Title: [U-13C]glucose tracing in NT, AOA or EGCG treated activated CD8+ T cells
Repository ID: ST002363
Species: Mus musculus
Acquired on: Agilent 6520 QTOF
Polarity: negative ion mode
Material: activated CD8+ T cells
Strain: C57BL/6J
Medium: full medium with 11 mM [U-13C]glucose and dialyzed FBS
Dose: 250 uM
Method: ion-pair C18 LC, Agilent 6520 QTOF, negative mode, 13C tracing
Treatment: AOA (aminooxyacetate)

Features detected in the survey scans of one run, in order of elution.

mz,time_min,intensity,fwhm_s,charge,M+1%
383.016,3.74,1.9e3,5,-,-
395.011,3.74,1.8e3,5,-,-
307.007,3.74,1.7e3,4,-,-
457.015,3.74,1.7e3,25,-,-
353.008,3.74,1.7e3,1,-,-
519.019,3.74,1.7e3,12,-,-
429.015,3.74,1.6e3,11,-,-
218.998,3.74,1.6e3,9,-,-
389.009,3.74,1.6e3,10,-,-
491.017,3.74,1.6e3,10,-,-
219.068,3.74,3.6e3,5,-,-
317.007,3.74,3.5e3,32,1,20
295.027,3.74,3.3e3,10,-,-
431.015,3.74,2.1e3,5,1,28
189.052,3.74,1.9e3,6,-,-
447.018,3.74,1.6e3,4,-,-
263.010,3.74,1.6e3,3,-,-
499.020,3.74,1.4e3,1,-,-
541.022,3.74,1.2e3,18,-,-
571.023,3.74,1.1e3,9,-,-
417.009,3.74,2.1e3,45,-,-
363.015,3.74,2.0e3,15,-,-
405.012,3.74,1.9e3,13,-,-
255.004,3.74,1.8e3,3,-,-
465.015,3.74,1.7e3,25,-,-
164.012,3.74,1.7e3,17,-,-
473.015,3.74,1.5e3,8,-,-
515.019,3.74,1.4e3,17,-,-
261.006,3.74,1.3e3,2,-,-
543.027,3.74,1.2e3,2,-,-
539.019,3.74,1.1e3,7,-,-
261.076,3.75,2.0e3,2,-,-
393.009,3.75,1.8e3,14,-,-
435.011,3.75,1.8e3,9,-,-
441.017,3.75,1.8e3,13,-,-
321.008,3.75,1.7e3,7,-,-
181.004,3.75,1.7e3,4,-,-
371.011,3.75,1.7e3,10,-,-
347.007,3.75,1.7e3,9,-,-
505.017,3.75,1.5e3,16,-,-
259.071,3.75,1.3e3,4,-,-
244.997,3.75,2.6e3,11,-,-
301.010,3.75,1.9e3,2,-,-
353.012,3.75,1.9e3,10,-,-
419.016,3.75,1.8e3,13,1,32
228.069,3.75,1.7e3,3,-,-
315.007,3.75,1.7e3,5,-,-
487.017,3.75,1.6e3,19,-,-
415.015,3.75,1.6e3,10,-,-
283.013,3.75,1.6e3,2,-,-
453.017,3.75,1.6e3,3,-,-
511.016,3.75,1.4e3,2,-,-
549.018,3.75,1.2e3,22,-,-
271.010,3.75,1.2e3,2,-,-
187.048,3.75,1.2e3,2,-,-
517.017,3.75,1.2e3,5,-,-
449.144,3.75,1.2e3,11,-,-
360.177,3.76,3.2e3,12,-,-
319.007,3.76,2.2e3,12,-,-
273.014,3.76,2.2e3,7,-,-
327.006,3.76,1.9e3,18,-,-
379.002,3.76,1.9e3,2,-,-
289.009,3.76,1.8e3,8,-,-
281.014,3.76,1.8e3,5,-,-
377.012,3.76,1.8e3,12,-,-
329.007,3.76,1.7e3,10,-,-
231.010,3.76,1.6e3,6,-,-
190.062,3.76,1.4e3,5,-,-
551.021,3.76,1.4e3,11,-,-
101.023,3.76,1.3e3,2,-,-
182.999,3.76,1.3e3,3,-,-
246.066,3.76,4.1e3,6,-,-
194.995,3.76,3.1e3,3,-,-
203.039,3.76,2.6e3,1,-,-
345.009,3.76,2.1e3,14,-,-
188.055,3.76,1.8e3,13,-,-
303.009,3.76,1.7e3,5,-,-
537.019,3.76,1.4e3,14,-,-
313.009,3.76,1.8e3,13,-,-
451.014,3.76,1.7e3,5,-,-
421.013,3.76,1.5e3,5,-,-
192.067,3.76,1.4e3,6,-,-
235.003,3.77,3.9e3,28,-,-
165.018,3.77,3.8e3,9,-,-
205.049,3.77,3.1e3,2,-,-
259.003,3.77,3.0e3,6,-,-
351.008,3.77,2.0e3,12,-,-
303.007,3.77,1.8e3,8,-,-
365.012,3.77,1.7e3,11,-,-
471.014,3.77,1.6e3,7,-,-
469.017,3.77,1.6e3,5,-,-
529.022,3.77,1.5e3,10,1,31
294.129,3.77,1.4e3,7,-,-
207.007,3.77,1.4e3,4,-,-
197.006,3.77,1.4e3,11,-,-
525.018,3.77,1.2e3,13,-,-
559.028,3.77,1.2e3,4,-,-
445.016,3.77,1.9e3,9,-,-
237.003,3.77,1.8e3,5,-,-
427.017,3.77,1.6e3,15,-,-
365.017,3.77,1.6e3,2,-,-
131.034,3.77,1.4e3,5,-,-
523.020,3.77,1.2e3,7,-,-
200.998,3.77,1.2e3,4,-,-
194.992,3.78,3.1e3,7,-,-
349.010,3.78,3.0e3,33,-,-
323.009,3.78,2.7e3,12,-,-
373.008,3.78,2.3e3,11,-,-
339.009,3.78,1.8e3,11,-,-
224.999,3.78,1.7e3,1,-,-
409.016,3.78,1.5e3,2,-,-
239.003,3.78,1.5e3,3,-,-
271.008,3.78,1.4e3,7,-,-
581.002,3.78,1.3e3,7,-,-
159.016,3.78,1.2e3,2,-,-
228.075,3.78,1.2e3,1,-,-
253.000,3.78,2.3e3,11,-,-
251.005,3.78,2.0e3,3,-,-
463.018,3.78,1.9e3,11,1,26
333.010,3.78,1.9e3,18,1,33
263.004,3.78,1.7e3,12,-,-
453.014,3.78,1.5e3,10,-,-
513.017,3.78,1.5e3,13,1,31
274.999,3.78,1.4e3,2,-,-
503.017,3.78,1.4e3,16,-,-
148.033,3.78,2.3e3,5,-,-
385.006,3.78,2.0e3,18,-,-
397.012,3.78,1.8e3,16,-,-
210.998,3.78,1.5e3,2,-,-
531.012,3.78,1.4e3,16,-,-
533.019,3.78,1.3e3,10,-,-
359.007,3.79,1.7e3,11,-,-
225.002,3.79,1.7e3,6,-,-
475.014,3.79,1.5e3,7,-,-
153.003,3.79,2.8e3,5,-,-
395.012,3.79,1.9e3,3,-,-
495.019,3.79,1.8e3,25,1,34
265.002,3.79,1.6e3,2,-,-
447.015,3.79,1.5e3,4,-,-
205.047,3.80,2.1e3,3,-,-
203.040,3.80,2.0e3,3,-,-
281.010,3.80,1.7e3,1,-,-
251.009,3.80,1.6e3,4,-,-
218.097,3.80,1.3e3,2,-,-
485.013,3.80,1.3e3,9,-,-
507.023,3.80,1.3e3,1,-,-
162.067,3.80,1.8e3,6,-,-
255.009,3.80,1.5e3,4,-,-
140.986,3.80,1.5e3,4,-,-
511.024,3.80,1.4e3,5,-,-
477.015,3.80,1.4e3,2,-,-
59.014,3.80,2.8e3,9,-,-
431.010,3.80,2.1e3,5,-,-
481.011,3.80,1.8e3,12,-,-
313.012,3.80,1.4e3,2,-,-
236.058,3.80,1.3e3,2,-,-
160.060,3.81,2.7e3,8,-,-
307.007,3.81,1.7e3,3,-,-
223.009,3.81,1.6e3,8,-,-
483.017,3.81,1.5e3,15,-,-
321.010,3.81,1.5e3,8,-,-
180.996,3.81,1.3e3,4,-,-
439.013,3.81,1.6e3,8,-,-
229.001,3.81,1.6e3,6,-,-
220.997,3.81,1.4e3,3,-,-
461.015,3.81,1.3e3,8,-,-
363.011,3.82,1.7e3,3,-,-
163.002,3.82,1.6e3,3,-,-
236.999,3.82,1.5e3,2,-,-
433.018,3.82,1.4e3,4,-,-
521.019,3.82,1.2e3,3,-,-
317.012,3.82,2.5e3,1,-,-
305.010,3.82,2.0e3,5,-,-
295.005,3.82,1.6e3,2,-,-
287.005,3.82,1.5e3,2,-,-
191.070,3.83,1.9e3,6,-,-
377.008,3.83,1.6e3,1,-,-
465.014,3.83,1.4e3,4,-,-
228.083,3.83,1.4e3,8,-,-
207.008,3.83,1.3e3,6,-,-
235.048,3.83,2.6e3,5,-,-
301.006,3.83,1.8e3,9,-,-
257.006,3.83,1.3e3,4,-,-
173.013,3.83,1.3e3,2,-,-
311.007,3.83,1.3e3,8,-,-
265.007,3.83,1.3e3,2,-,-
297.000,3.83,1.8e3,5,-,-
451.015,3.83,1.5e3,5,-,-
511.015,3.83,1.3e3,4,-,-
457.008,3.83,1.3e3,3,1,36
259.004,3.84,2.4e3,9,-,-
315.012,3.84,1.4e3,1,-,-
435.009,3.84,1.3e3,9,-,-
148.035,3.84,2.6e3,2,-,-
317.008,3.84,2.3e3,7,-,-
289.012,3.84,1.7e3,7,-,-
325.003,3.84,1.5e3,10,-,-
377.012,3.84,1.5e3,6,-,-
559.024,3.84,1.2e3,16,1,44
279.014,3.85,1.3e3,1,-,-
